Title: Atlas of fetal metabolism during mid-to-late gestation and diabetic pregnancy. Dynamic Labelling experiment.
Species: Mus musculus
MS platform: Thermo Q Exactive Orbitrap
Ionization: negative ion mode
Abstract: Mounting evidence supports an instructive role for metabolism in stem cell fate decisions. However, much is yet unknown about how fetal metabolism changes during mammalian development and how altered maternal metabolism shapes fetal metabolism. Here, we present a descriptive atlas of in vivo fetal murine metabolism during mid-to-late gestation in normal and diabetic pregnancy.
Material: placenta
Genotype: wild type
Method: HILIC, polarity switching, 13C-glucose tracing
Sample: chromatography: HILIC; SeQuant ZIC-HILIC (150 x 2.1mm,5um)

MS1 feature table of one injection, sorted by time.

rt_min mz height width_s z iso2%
4.34 126.9857 7.4e4 16 - -
4.34 161.0440 6.4e4 25 - -
4.34 170.0781 6.0e4 19 - -
4.34 226.0821 3.4e4 22 - -
4.34 225.0538 3.4e4 32 - -
4.34 324.1652 3.0e4 13 - -
4.34 174.0157 3.0e4 16 - -
4.34 152.0702 2.4e4 147 - -
4.34 339.1986 1.8e4 144 - -
4.34 286.9991 1.8e4 16 - -
4.34 214.0686 1.8e4 19 - -
4.34 176.0704 1.7e4 22 - -
4.34 377.1409 1.5e4 52 - -
4.34 328.1543 1.5e4 45 - -
4.34 89.0413 1.3e4 49 - -
4.34 341.1744 1.2e4 16 - -
4.34 136.9900 1.1e4 36 - -
4.34 271.2270 1.0e4 48 - -
4.34 94.9824 9.9e3 29 - -
4.34 122.0233 9.9e3 36 - -
4.40 203.0661 1.2e5 25 - -
4.40 301.1193 7.9e4 13 - -
4.40 113.0230 6.3e4 25 - -
4.40 366.1027 5.3e4 29 - -
4.40 310.9726 3.2e4 13 - -
4.40 404.1659 2.6e4 46 - -
4.40 221.0655 2.1e4 16 - -
4.40 159.0285 1.7e4 19 - -
4.40 125.8987 1.3e4 45 - -
4.40 242.1752 1.3e4 48 - -
4.40 126.0547 1.2e4 48 - -
4.45 185.0207 1.5e5 25 - -
4.45 205.0082 1.0e5 19 - -
4.45 204.9694 7.2e4 19 - -
4.45 137.0342 5.6e4 25 - -
4.45 182.0558 5.5e4 28 - -
4.45 246.9802 5.2e4 19 - -
4.45 288.9909 4.6e4 19 - -
4.45 117.0540 3.3e4 77 - -
4.45 312.9520 2.5e4 13 - -
4.45 182.9872 2.3e4 43 - -
4.45 186.9974 2.2e4 13 - -
4.45 248.0568 2.1e4 16 - -
4.45 250.0663 2.0e4 16 - -
4.45 104.9944 1.9e4 19 - -
4.45 359.0248 1.6e4 19 - -
4.45 97.0281 1.5e4 28 - -
4.45 270.9803 1.4e4 13 - -
4.50 155.0448 1.3e5 31 - -
4.50 294.9924 1.1e5 19 - -
4.50 224.0892 1.1e5 28 - -
4.50 188.0348 9.5e4 19 - -
4.50 183.0261 8.8e4 25 - -
4.50 230.0569 6.2e4 13 - -
4.50 143.0336 5.5e4 49 - -
4.50 103.0135 5.4e4 22 - -
4.50 342.1215 5.1e4 16 - -
4.50 270.1009 5.0e4 22 - -
4.50 180.0990 4.4e4 22 - -
4.50 141.0154 4.3e4 25 - -
4.50 180.0322 3.6e4 53 - -
4.50 123.0050 2.8e4 19 - -
4.50 293.9965 2.7e4 16 - -
4.50 308.0712 2.6e4 22 - -
4.50 185.0055 1.9e4 19 - -
4.50 255.1089 1.9e4 25 - -
4.50 136.9414 1.5e4 135 - -
4.50 158.0445 1.4e4 19 - -
4.50 171.0397 1.3e4 25 - -
4.56 142.9947 1.4e5 28 - -
4.56 100.0390 1.2e5 19 - -
4.56 286.0899 9.2e4 28 - -
4.56 492.1695 4.4e4 16 - -
4.56 340.1299 3.3e4 16 - -
4.56 166.0454 2.6e4 30 - -
4.56 176.0373 2.1e4 19 - -
4.56 227.0161 1.7e4 16 - -
4.56 138.0659 1.3e4 13 - -
4.56 200.1724 1.2e4 55 - -
4.61 157.0240 1.2e5 21 - -
4.61 322.0590 8.4e4 16 - -
4.61 293.1135 5.5e4 31 - -
4.61 307.1039 5.3e4 18 - -
4.61 225.0982 5.2e4 16 - -
4.61 145.0492 4.9e4 25 - -
4.61 173.0806 4.2e4 43 - -
4.61 267.0607 3.8e4 21 - -
4.61 350.1080 3.1e4 31 - -
4.61 478.1597 2.3e4 18 - -
4.61 109.9406 2.0e4 138 - -
4.61 425.1506 1.9e4 12 - -
4.66 259.1290 1.7e5 34 - -
4.66 158.1172 1.4e5 28 - -
4.66 116.0655 9.2e4 9 - -
4.66 268.0697 8.1e4 21 - -
4.66 470.1874 6.0e4 18 - -
4.66 192.0323 5.5e4 34 - -
4.66 584.3013 5.4e4 15 - -
4.66 281.0880 4.9e4 18 - -
4.66 178.0532 4.8e4 24 - -
4.66 220.1178 3.3e4 30 - -
4.66 116.0637 2.6e4 21 - -
4.66 351.0547 2.5e4 18 - -
4.66 294.1781 2.2e4 98 - -
4.66 173.0249 2.1e4 15 - -
4.66 392.1661 1.8e4 34 - -
4.66 467.2229 1.8e4 19 - -
4.66 199.1327 1.5e4 141 - -
4.66 130.9297 1.5e4 49 - -
4.66 230.1023 1.5e4 32 - -
4.71 116.0659 1.2e5 21 - -
4.71 187.0837 1.0e5 40 - -
4.71 304.1028 8.4e4 12 - -
4.71 615.3435 8.3e4 15 1 -
4.71 348.0899 7.1e4 28 - -
4.71 498.2651 6.8e4 15 - -
4.71 162.9562 6.3e4 30 - -
4.71 381.1867 6.2e4 15 - -
4.71 732.4226 5.5e4 15 - -
4.71 406.1968 5.5e4 15 - -
4.71 325.1128 4.9e4 24 - -
4.71 302.1865 4.4e4 15 - -
4.71 267.0846 3.7e4 21 - -
4.71 242.0425 3.5e4 18 - -
4.71 285.0848 2.4e4 12 - -
4.71 582.2471 2.3e4 12 - -
4.71 217.0149 2.2e4 21 - -
4.71 199.0365 2.2e4 19 - -
4.71 265.0774 2.2e4 24 - -
4.71 316.0653 2.1e4 15 - -
4.71 221.1536 2.1e4 113 - -
4.71 253.0854 2.1e4 122 - -
4.71 188.0916 2.1e4 49 - -
4.71 816.4048 2.0e4 12 - -
4.71 170.0939 1.7e4 21 - -
4.71 244.1179 1.6e4 18 - -
4.71 243.0865 1.5e4 21 - -
4.71 223.1076 1.5e4 46 - -
4.71 239.0587 1.5e4 138 - -
4.71 133.0644 1.2e4 79 - -
4.76 142.0648 1.2e5 18 - -
4.76 384.1512 1.1e5 18 - -
4.76 295.1499 8.9e4 21 - -
4.76 140.0702 7.2e4 121 - -
4.76 134.0808 7.0e4 21 - -
4.76 86.0233 6.8e4 27 - -
4.76 159.0913 6.6e4 18 - -
4.76 204.0789 5.9e4 15 - -
4.76 141.0655 5.6e4 18 - -
4.76 128.0702 5.4e4 30 - -
4.76 551.2888 5.1e4 21 - -
4.76 117.0674 5.0e4 21 - -
4.76 265.0559 4.4e4 18 - -
4.76 414.1690 4.2e4 15 - -
4.76 419.0623 4.1e4 30 - -
4.76 189.0755 3.9e4 40 - -
4.76 496.2107 3.4e4 21 - -
4.76 966.5791 3.3e4 12 - -
4.76 217.0969 3.2e4 12 - -
4.76 182.0479 3.2e4 18 - -
4.76 283.1324 2.9e4 18 - -
4.76 209.0894 2.5e4 119 - -
4.76 209.0656 2.3e4 18 - -
4.76 342.1421 2.3e4 12 - -
4.76 190.0708 2.2e4 21 - -
4.76 155.1063 2.2e4 147 - -
4.76 162.0757 2.2e4 18 - -
4.76 227.0914 2.1e4 96 - -
4.76 130.0649 2.1e4 12 - -
4.76 200.1029 2.0e4 18 - -
4.76 279.0977 2.0e4 18 - -
4.76 249.0540 1.9e4 37 - -
4.76 150.0215 1.7e4 12 - -
4.76 184.0602 1.7e4 62 - -
4.76 176.0914 1.6e4 18 - -
4.76 267.0919 1.6e4 12 - -
4.81 118.0495 1.3e5 27 - -
4.81 880.5432 1.3e5 18 1 -
4.81 763.4645 1.1e5 18 1 -
4.81 529.3069 1.0e5 18 1 -
4.81 434.2103 9.4e4 21 1 -
4.81 198.9906 8.3e4 21 - -
4.81 81.0444 8.2e4 18 - -
4.81 646.3858 8.1e4 18 1 -
4.81 613.2890 7.5e4 21 1 -
4.81 317.1318 7.1e4 21 - -
4.81 847.4468 7.0e4 18 1 -
4.81 157.0968 5.7e4 24 - -
4.81 187.0963 5.7e4 49 - -
4.81 125.0342 5.4e4 21 - -
4.81 235.1203 5.0e4 221 - -
4.81 156.0623 5.0e4 21 - -
4.81 122.9743 4.8e4 27 - -
4.81 168.0402 4.4e4 18 - -
4.81 267.0335 4.3e4 24 - -
4.81 997.6224 4.0e4 15 - -
4.81 964.5259 4.0e4 18 - -
4.81 262.0535 4.0e4 21 - -
4.81 668.3677 3.9e4 18 - -
4.81 184.1076 3.6e4 30 - -
